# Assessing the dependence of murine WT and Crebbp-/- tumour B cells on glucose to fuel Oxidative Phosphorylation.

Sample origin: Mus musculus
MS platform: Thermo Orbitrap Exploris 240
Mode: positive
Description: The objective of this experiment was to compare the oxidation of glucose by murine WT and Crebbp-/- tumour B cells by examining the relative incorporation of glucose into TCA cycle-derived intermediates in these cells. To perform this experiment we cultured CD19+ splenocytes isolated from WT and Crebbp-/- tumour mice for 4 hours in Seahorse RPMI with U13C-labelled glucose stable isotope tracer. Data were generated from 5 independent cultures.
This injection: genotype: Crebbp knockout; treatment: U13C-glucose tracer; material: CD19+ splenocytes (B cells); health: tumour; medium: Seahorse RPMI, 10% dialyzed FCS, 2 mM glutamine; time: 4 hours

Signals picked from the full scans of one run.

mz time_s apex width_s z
645.127 335 7.9e4 102 -
175.071 335 6.6e4 16 -
446.169 336 1.9e5 68 -
85.076 337 7.6e5 6 -
103.087 337 6.3e5 4 -
98.071 337 2.9e5 4 -
124.087 337 1.5e5 7 -
101.071 337 1.5e5 4 -
87.055 337 6.4e4 7 -
277.199 337 6.1e4 101 -
122.071 337 5.6e4 7 -
127.050 338 8.4e5 18 1
194.118 339 1.0e6 22 -
286.105 339 9.2e4 13 -
551.211 339 6.8e4 7 -
536.141 340 6.8e4 41 -
103.050 341 2.0e5 9 -
262.091 342 3.3e5 11 1
365.239 342 3.1e5 10 1
235.080 342 2.7e5 137 -
119.090 342 2.1e5 12 -
343.173 342 7.1e4 13 -
470.169 342 6.8e4 9 -
125.130 343 1.0e6 6 -
195.088 343 1.9e5 36 -
362.229 343 1.4e5 9 -
240.109 343 1.1e5 20 -
340.123 343 1.0e5 8 -
271.227 343 5.7e4 33 -
424.363 343 5.0e4 20 -
424.187 344 4.0e5 200 -
473.179 344 1.8e5 11 1
168.069 344 1.6e5 19 -
196.097 344 1.1e5 14 -
401.195 344 8.9e4 64 -
176.092 344 7.2e4 78 -
239.106 344 6.4e4 4 -
278.065 344 5.7e4 10 -
421.233 344 5.6e4 41 -
212.088 345 5.4e5 21 -
